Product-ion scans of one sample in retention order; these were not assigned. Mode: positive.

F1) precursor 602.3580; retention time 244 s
mz|Intensity
188.1093|999
301.1375|699
331.0496|691
393.1188|715
399.6929|991
422.1092|715
483.9428|930
523.2751|783
571.3524|783
582.2841|722

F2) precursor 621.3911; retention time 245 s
mz|Intensity
210.1118|949
245.1179|782
339.1332|766
395.0890|774
430.2208|999
444.2760|958
508.7938|833
542.0399|858
587.8112|799
611.2665|899

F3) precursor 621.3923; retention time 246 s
mz|Intensity
222.1440|738
244.1239|738
276.1613|706
353.2030|888
385.9203|967
398.0037|682
459.0130|864
487.2171|714
539.9990|896
545.8967|999

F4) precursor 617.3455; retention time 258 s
mz|Intensity
245.1115|999
280.1980|164
342.1874|438
356.1523|155
376.6970|218
425.2228|180
456.2716|331
524.2814|174
545.0059|177
583.3284|533

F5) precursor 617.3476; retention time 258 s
mz|Intensity
245.1151|999
308.1980|425
342.1787|521
408.2652|276
425.2199|230
455.2690|336
486.2711|261
504.3175|242
583.3214|838
584.3236|367

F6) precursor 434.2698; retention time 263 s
mz|Intensity
195.1132|120
197.1303|394
296.1978|713
297.2004|144
342.1725|107
367.2668|345
393.2475|230
394.2629|121
395.2632|999
396.2711|199

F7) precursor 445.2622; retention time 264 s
mz|Intensity
193.1747|359
201.0803|384
268.1902|344
296.1964|754
304.9834|402
326.9649|395
330.0992|348
395.2662|999
398.1970|399
442.8914|395

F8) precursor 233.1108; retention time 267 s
mz|Intensity
178.0795|115
190.1157|78
205.1016|89
216.9361|64
217.1623|68
229.1711|131
233.1101|999

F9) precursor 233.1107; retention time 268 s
mz|Intensity
229.1020|49
230.9590|29
233.1097|999

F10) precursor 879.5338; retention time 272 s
mz|Intensity
209.1314|26
308.1964|119
342.1811|30
376.2244|45
407.2631|33
473.2749|999
474.2797|303
475.2874|66
572.3421|35
879.5317|45

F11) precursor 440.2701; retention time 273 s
mz|Intensity
209.1263|657
217.1303|160
237.0467|110
308.1964|999
309.1959|211
328.1735|195
376.2203|260
379.2717|254
407.2622|920
408.2612|260

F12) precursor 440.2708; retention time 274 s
mz|Intensity
209.1264|745
210.1315|204
231.9498|133
280.2007|145
308.1981|589
376.2227|238
379.2705|154
407.2642|999
408.2643|235
409.2646|128

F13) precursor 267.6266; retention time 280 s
mz|Intensity
167.0590|216
195.0630|114
196.0619|97
198.0446|999
199.0368|123
210.0423|380
211.0459|161
213.0671|202
251.1462|209
252.1516|98

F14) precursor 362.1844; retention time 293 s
mz|Intensity
185.0117|821
203.0217|999
221.0319|982
248.1171|892
257.1183|294
267.0896|639
285.1003|792
286.1048|199
303.1112|201
331.0657|294

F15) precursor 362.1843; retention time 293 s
mz|Intensity
185.0128|821
203.0224|576
221.0325|508
248.1148|152
257.1215|522
267.0974|288
285.0632|247
285.1014|999
303.1077|342
321.0808|140

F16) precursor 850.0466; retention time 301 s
mz|Intensity
168.1064|165
251.1250|176
378.9961|133
515.9213|203
583.5238|160
760.9026|139
790.4217|150
807.9948|999
808.3544|132
809.0048|281

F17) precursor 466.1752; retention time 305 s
mz|Intensity
179.0458|153
183.0245|114
284.0915|125
337.0247|639
374.0506|111
376.8542|124
393.0838|999
394.0872|211
411.1286|122
450.1711|127

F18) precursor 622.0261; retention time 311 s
mz|Intensity
203.1192|158
328.9811|138
396.9599|145
431.0597|125
458.0572|113
460.8020|123
540.0076|226
559.3453|126
569.3095|145
622.0302|999

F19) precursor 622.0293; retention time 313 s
mz|Intensity
252.8904|136
283.1901|170
356.8632|143
416.2235|162
435.2428|146
447.6679|180
478.0104|164
496.9464|149
530.0681|148
622.0328|999

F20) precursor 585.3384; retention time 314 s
mz|Intensity
202.1061|235
216.1256|217
290.0294|125
293.0515|115
324.2167|260
331.1795|197
371.2184|999
372.2174|183
402.0041|131
538.3365|118

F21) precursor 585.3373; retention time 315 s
mz|Intensity
202.1071|542
216.1260|999
242.1389|428
324.2097|315
325.2159|177
331.1809|195
371.2182|955
372.2258|403
481.0963|233
585.3364|230

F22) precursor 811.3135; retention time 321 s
mz|Intensity
409.1614|269
410.1681|95
425.1376|999
426.1431|186
427.1362|68
428.1417|24

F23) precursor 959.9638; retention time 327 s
mz|Intensity
507.1334|999
511.3735|458
543.8934|428
552.1441|464
555.0579|440
640.1797|755
674.0949|458
684.9552|535
790.9409|428
958.0029|904

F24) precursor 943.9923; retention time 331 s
mz|Intensity
189.1656|200
193.1573|168
219.1733|244
245.1867|160
421.3464|483
422.3481|186
439.3591|999
440.3593|662
441.3607|182
943.9920|340

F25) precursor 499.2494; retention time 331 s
mz|Intensity
224.2439|122
225.2378|76
231.0156|43
270.2406|91
275.1433|48
298.1423|41
354.0081|48
359.0197|43
445.3627|40
499.2487|999

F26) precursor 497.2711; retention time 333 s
mz|Intensity
217.1143|15
224.2368|278
270.2453|124
271.2397|34
301.8488|20
308.1836|22
378.9746|18
397.1806|28
416.2641|18
497.2705|999

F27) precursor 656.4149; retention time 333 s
mz|Intensity
224.2339|999
225.2435|160
226.2499|221
270.2443|901
386.2113|180
438.0186|170
479.0943|194
494.6764|180
573.7369|174
638.7169|201

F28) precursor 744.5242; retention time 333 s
mz|Intensity
211.1333|68
212.1370|75
224.2362|879
225.2374|164
270.2426|999
271.2496|408
382.9906|68
387.1769|64
411.1146|69
677.3434|65

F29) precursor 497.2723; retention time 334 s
mz|Intensity
209.1736|26
224.2369|335
235.1199|26
270.2455|96
271.2451|38
274.9544|31
351.2092|24
369.2155|23
439.1090|26
497.2712|999

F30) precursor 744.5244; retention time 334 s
mz|Intensity
224.2375|936
225.2390|156
229.1468|214
270.2411|999
271.2431|340
299.2015|158
429.7231|149
519.9800|195
576.7956|159
659.6347|202

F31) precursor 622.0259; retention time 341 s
mz|Intensity
185.0925|124
197.0396|127
225.0428|139
245.1516|142
391.9879|135
480.5863|134
540.0209|289
554.0112|135
601.3533|143
622.0296|999

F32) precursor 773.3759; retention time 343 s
mz|Intensity
175.0160|221
331.1304|745
332.1337|265
371.1776|155
387.1924|999
388.1953|177
409.1646|230
410.1794|157
483.1666|158
548.7534|155

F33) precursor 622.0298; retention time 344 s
mz|Intensity
245.1546|177
282.1800|97
320.1665|122
337.1058|105
366.1379|111
409.1750|162
412.3489|123
493.5823|119
572.9786|113
622.0298|999

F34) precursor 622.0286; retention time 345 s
mz|Intensity
251.1277|134
257.0609|161
265.1608|172
409.1707|138
413.9940|160
476.0195|175
477.9980|135
497.8135|154
578.3555|193
622.0273|999

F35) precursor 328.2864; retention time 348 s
mz|Intensity
212.0091|73
228.1131|90
242.0530|92
243.0860|78
243.9641|108
261.1303|68
268.2614|999
269.2690|207
291.1447|106
299.0976|64

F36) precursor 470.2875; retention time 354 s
mz|Intensity
197.0221|120
241.1339|79
272.0852|77
311.2675|100
325.9000|124
383.1356|107
409.1730|106
409.2723|85
467.2282|999
468.2275|731

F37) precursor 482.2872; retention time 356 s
mz|Intensity
207.0376|160
226.2517|999
231.2097|108
243.1190|184
269.0382|128
296.2003|119
299.1069|155
331.0811|131
373.0225|108
475.2365|136

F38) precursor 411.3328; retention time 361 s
mz|Intensity
184.1331|117
237.1288|661
290.0096|94
315.1774|85
351.3092|137
352.2823|432
352.3155|91
353.2912|160
394.3227|283
411.3297|999

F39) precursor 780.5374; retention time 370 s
mz|Intensity
229.0520|35
235.1330|38
247.0582|72
252.2701|161
311.2581|999
312.2647|325
461.3137|55
624.8253|44
626.5815|43
639.3352|37

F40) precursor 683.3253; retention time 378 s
mz|Intensity
312.2559|24
343.3300|25
447.1754|24
463.1801|24
516.2037|28
541.4242|31
606.3959|24
664.4344|142
665.4476|42
683.3245|999

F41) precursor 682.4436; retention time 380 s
mz|Intensity
271.0994|54
365.3070|58
541.4318|87
546.6790|56
605.3933|222
607.4031|55
647.4224|58
664.4331|999
665.4329|263
682.4408|119

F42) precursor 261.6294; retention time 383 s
mz|Intensity
184.1010|580
194.9840|556
210.9612|999
213.9565|580
228.9694|766
229.9862|782
236.0425|556
243.1497|653
259.1114|685
259.2998|838

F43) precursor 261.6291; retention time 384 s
mz|Intensity
170.9224|551
192.9602|969
193.9485|573
203.1145|602
209.9849|507
217.0954|500
226.9364|609
230.9942|999
242.8676|661
244.0474|580

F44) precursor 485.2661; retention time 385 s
mz|Intensity
251.2349|60
313.2718|95
314.2703|67
325.2748|166
365.2649|95
427.2245|110
445.2329|999
461.1936|210
462.1958|69
479.2079|57

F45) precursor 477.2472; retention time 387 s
mz|Intensity
207.0633|86
236.9601|87
293.2050|82
308.0809|110
325.2768|298
338.0538|97
346.9693|77
397.1823|423
398.1977|140
477.2438|999

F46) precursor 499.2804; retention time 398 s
mz|Intensity
339.2900|249
340.2912|59
379.2815|39
441.2368|106
457.2018|150
459.2482|999
460.2589|49
475.2134|553
476.2158|157
493.2256|56

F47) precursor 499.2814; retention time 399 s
mz|Intensity
339.2897|286
364.9728|49
419.1924|62
441.2333|135
457.2038|153
458.1990|47
459.2459|999
475.2114|717
476.2136|163
493.2241|57

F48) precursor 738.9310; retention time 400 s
mz|Intensity
339.2910|600
340.2873|78
341.3520|999
342.3540|240
353.3558|125
463.2993|79
475.2086|80
480.3066|163
481.3137|143
580.2018|70

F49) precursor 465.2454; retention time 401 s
mz|Intensity
242.9599|54
270.9316|76
327.2868|69
332.9934|56
339.2266|120
346.1685|63
385.2868|69
401.2878|59
407.1925|63
465.2472|999

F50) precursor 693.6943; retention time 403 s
mz|Intensity
324.3254|93
325.3308|65
336.3311|241
337.3352|66
341.3528|999
342.3601|111
353.3534|693
354.3568|185
523.4733|79
598.1984|47

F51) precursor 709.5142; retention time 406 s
mz|Intensity
341.3504|26
350.3409|83
351.3434|29
365.1353|179
366.1383|46
367.3679|999
368.3714|256

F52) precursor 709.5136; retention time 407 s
mz|Intensity
350.3423|87
365.1357|226
366.1371|38
367.3681|999
368.3713|223
369.3743|31

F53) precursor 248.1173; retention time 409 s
mz|Intensity
188.1359|169
189.1657|391
193.1221|293
203.0243|999
205.0235|423
213.1663|137
221.0387|439
221.1843|204
225.0320|229
246.2257|226

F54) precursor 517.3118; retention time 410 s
mz|Intensity
211.1337|999
212.1346|297
221.0790|118
229.1460|221
233.1580|55
312.2149|53
329.2293|68
339.1706|100
358.1867|59
457.2843|59

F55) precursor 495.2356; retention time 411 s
mz|Intensity
217.1063|104
256.1354|100
261.2591|91
322.3073|93
344.1736|92
353.3024|999
354.3127|239
395.2324|109
471.2199|93
495.2364|182

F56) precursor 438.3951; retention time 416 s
mz|Intensity
189.0824|129
205.0878|203
237.2233|123
252.1002|123
281.2491|416
282.2552|126
306.9683|126
332.2696|146
338.3043|999
340.3126|116

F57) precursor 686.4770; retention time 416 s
mz|Intensity
319.2289|104
329.1697|111
466.2641|123
494.3046|117
591.4052|119
632.4521|329
633.4553|113
650.4562|999
651.4669|186
652.4663|136

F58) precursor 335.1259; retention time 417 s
mz|Intensity
193.0658|193
195.0876|107
205.0977|123
223.1109|999
224.1153|341
239.1266|104
253.2360|106
259.1331|115
264.0873|154
319.2142|116

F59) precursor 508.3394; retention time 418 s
mz|Intensity
213.1131|120
255.1263|106
277.1723|73
328.0680|75
339.2736|80
353.3050|999
408.2005|74
411.1989|133
471.2122|115
489.2404|80

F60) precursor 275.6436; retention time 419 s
mz|Intensity
177.0667|554
194.9746|608
201.0567|433
228.9811|999
230.9977|457
239.1327|427
243.0374|500
246.9944|662
269.9769|921
273.1944|397

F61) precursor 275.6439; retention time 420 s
mz|Intensity
176.1167|839
201.0188|679
201.1030|641
210.9720|811
213.9566|999
214.9698|735
227.2604|575
239.1308|858
246.9833|631
247.0607|650

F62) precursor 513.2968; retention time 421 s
mz|Intensity
195.0059|76
253.1379|50
296.1975|39
353.3051|92
455.2544|149
473.2623|999
473.3141|53
474.2635|86
489.2307|115
490.2350|96

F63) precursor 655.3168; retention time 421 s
mz|Intensity
231.0763|155
313.1205|350
369.1837|291
370.1821|137
380.2374|400
543.1889|999
544.1931|278
599.2502|593
600.2553|207
655.3137|226

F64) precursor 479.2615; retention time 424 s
mz|Intensity
221.1679|30
251.9759|28
294.2856|36
313.2703|27
331.2214|24
339.2888|64
353.2480|72
366.0703|24
399.1884|32
479.2611|999

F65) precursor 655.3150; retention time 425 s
mz|Intensity
181.0264|167
283.1077|117
313.1194|405
369.1837|536
487.1298|137
543.1899|976
544.1920|260
599.2534|999
600.2548|241
655.3149|241

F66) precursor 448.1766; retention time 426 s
mz|Intensity
203.1103|70
247.2043|110
269.0605|80
327.1972|77
388.2042|98
404.1877|999
405.1877|95
406.2159|73
430.3097|100
445.3765|95

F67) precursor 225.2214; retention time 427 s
mz|Intensity
167.9800|293
185.1051|592
189.0696|736
190.0749|999
191.0896|682
192.0999|825
210.2225|389
217.0775|634
219.0553|568

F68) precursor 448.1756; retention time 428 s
mz|Intensity
180.0666|84
232.0407|118
243.0914|72
247.2030|44
311.2006|47
324.3211|53
404.1837|999
405.1937|135
445.3698|50
448.1764|194

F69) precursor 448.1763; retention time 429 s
mz|Intensity
179.0141|74
180.0735|68
232.0404|72
365.1273|66
389.2503|62
391.3720|77
404.1283|65
404.1868|999
405.1880|321
448.1795|487

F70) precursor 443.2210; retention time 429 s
mz|Intensity
184.0443|242
198.0563|309
210.0583|863
228.0681|999
251.1094|200
272.0582|891
273.0662|219
332.1311|343
338.2763|261
382.2048|759

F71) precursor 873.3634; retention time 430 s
mz|Intensity
404.1878|101
405.1853|22
448.1759|999
449.1798|246
450.1761|54

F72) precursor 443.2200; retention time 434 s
mz|Intensity
184.0453|102
210.0580|149
211.0593|123
228.0661|120
254.1746|99
272.0581|999
273.0597|208
382.2063|167
383.2193|58
441.2548|182

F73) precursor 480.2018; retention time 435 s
mz|Intensity
192.0981|110
211.0623|105
228.0682|269
232.0387|110
234.1368|103
357.1742|256
382.2015|188
404.1830|999
405.1848|150
480.2023|270

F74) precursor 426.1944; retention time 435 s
mz|Intensity
210.0547|269
254.1782|139
272.0592|201
274.0558|95
290.0636|94
324.3270|999
325.3314|101
382.2167|138
409.3198|89
423.4288|103

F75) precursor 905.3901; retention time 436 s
mz|Intensity
382.2078|66
384.2050|44
404.1860|699
405.1930|187
448.1756|699
449.1821|113
450.1790|58
480.2046|999
481.2022|170
482.1964|99

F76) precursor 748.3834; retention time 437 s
mz|Intensity
404.1844|120
405.1899|34
448.1760|999
449.1792|213
450.1768|74

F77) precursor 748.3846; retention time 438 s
mz|Intensity
321.2401|23
370.3885|34
381.3955|27
397.7944|24
404.1893|125
405.1929|27
448.1768|999
449.1799|271
450.1764|124
573.4931|22

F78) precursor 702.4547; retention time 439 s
mz|Intensity
197.1195|57
289.2075|42
323.2768|44
350.3807|212
351.3764|60
368.3893|999
369.3899|259
386.4008|73
448.1717|350
449.1826|70

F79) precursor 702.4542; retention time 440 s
mz|Intensity
350.3779|428
351.3775|106
358.2307|131
368.3885|999
369.3253|101
369.3917|439
386.3986|131
448.1751|319
515.2595|110
540.4039|244

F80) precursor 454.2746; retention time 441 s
mz|Intensity
200.0619|78
228.0691|73
239.1451|999
240.1451|258
295.2588|116
303.0481|69
313.2833|69
352.3235|148
353.3214|163
358.1137|70

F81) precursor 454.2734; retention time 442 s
mz|Intensity
194.9960|59
227.1077|83
228.0735|59
239.1426|999
240.1467|152
281.0988|56
295.2648|116
352.3123|125
353.3201|94
426.3462|59

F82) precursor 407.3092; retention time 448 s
mz|Intensity
241.1500|206
259.1583|360
269.1948|428
273.1725|320
277.1676|227
278.2007|952
278.7000|202
287.2055|999
287.7054|271
296.2117|228

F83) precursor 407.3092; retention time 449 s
mz|Intensity
191.1433|237
241.1467|269
251.1095|213
255.1651|192
259.1554|375
269.1966|213
273.1736|300
278.1999|896
287.2046|999
287.7098|315

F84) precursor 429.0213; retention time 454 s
mz|Intensity
167.9920|140
168.0989|21
168.9949|41
169.9949|24
191.1395|21
234.0409|101
262.0360|999
263.0358|190
264.0337|78

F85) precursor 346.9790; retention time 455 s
mz|Intensity
179.9924|999
181.0004|188
181.9941|99
189.1624|84
224.0826|98
231.1356|159
281.1106|78
293.2231|84
321.1934|84
326.2581|70

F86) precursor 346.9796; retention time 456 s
mz|Intensity
167.9920|142
179.9937|999
181.0038|205
181.9844|105
183.1150|105
185.1370|154
243.1104|231
269.0815|116
275.2500|123
322.0824|145

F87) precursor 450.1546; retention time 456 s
mz|Intensity
227.1049|192
260.0193|351
300.0489|154
316.0797|750
353.3014|184
356.1134|154
394.0924|751
395.0901|293
396.0934|144
450.1517|999

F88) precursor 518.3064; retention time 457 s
mz|Intensity
188.1443|281
188.1736|187
228.1021|237
254.1197|151
287.1470|200
310.1780|461
311.1797|183
328.8591|156
414.2444|999
415.2390|168

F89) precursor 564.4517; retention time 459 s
mz|Intensity
293.7071|87
295.2202|165
296.2372|72
301.2036|202
325.2132|77
329.2026|126
347.2090|121
366.3353|999
367.3509|88
427.7850|73

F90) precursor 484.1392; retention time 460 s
mz|Intensity
167.9929|156
213.1003|136
219.1169|143
240.0992|119
254.1422|131
276.0120|408
340.2934|142
346.1812|107
380.0766|999
381.0808|240

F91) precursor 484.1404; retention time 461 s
mz|Intensity
167.9909|164
208.1318|162
212.1478|160
233.2291|166
243.1996|189
302.0293|215
304.1983|200
329.1991|225
373.9827|168
380.0746|999

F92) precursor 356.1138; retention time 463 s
mz|Intensity
175.1058|88
190.1344|71
207.0840|72
266.0604|138
267.0655|60
300.0495|457
301.0594|58
322.1232|145
336.3221|152
356.1124|999

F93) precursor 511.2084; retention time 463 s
mz|Intensity
206.1515|80
215.0345|137
217.1161|77
277.0736|68
391.1498|140
409.4677|75
457.3004|84
508.2773|216
509.2771|119
511.2055|999

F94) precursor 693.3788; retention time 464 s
mz|Intensity
183.0958|136
205.0941|149
299.2525|131
305.2455|139
325.2263|127
374.3040|127
379.3303|126
523.4652|852
524.4747|260
693.3811|999

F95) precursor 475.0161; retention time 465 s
mz|Intensity
173.0175|120
249.0477|93
250.0535|321
275.0522|235
276.0598|637
277.0637|177
307.1084|159
308.0316|999
309.0330|93
363.1737|113

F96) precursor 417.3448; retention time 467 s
mz|Intensity
167.9965|259
169.9934|187
181.0993|157
205.1270|222
235.1017|150
258.1648|150
338.1138|145
345.2540|217
415.3081|165
417.3475|999

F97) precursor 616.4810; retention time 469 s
mz|Intensity
309.2075|103
321.2387|999
337.2022|195
343.2271|111
355.2144|304
356.2179|145
373.2244|343
391.2292|78
523.3264|76
551.3527|85

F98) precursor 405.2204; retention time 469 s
mz|Intensity
178.0795|66
221.1015|71
243.1952|61
249.1292|745
250.1274|160
251.1304|72
275.2343|59
315.2076|58
327.1741|999
328.1750|182

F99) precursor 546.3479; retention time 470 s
mz|Intensity
182.0490|999
184.0428|151
194.0504|99
250.1102|102
289.2148|130
307.2017|178
460.2661|147
478.2834|527
479.2860|124
490.2870|155

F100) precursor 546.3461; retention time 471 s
mz|Intensity
182.0510|999
183.0569|106
250.1104|262
251.1117|102
275.1791|92
363.1654|90
478.2893|365
479.2895|162
480.2856|96
546.3403|114

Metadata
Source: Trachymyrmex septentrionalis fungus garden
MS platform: maXis
Method: C18 reversed phase, ESI, maXis Q-TOF
Extract: dichloromethane/methanol
Material: fungus garden
Data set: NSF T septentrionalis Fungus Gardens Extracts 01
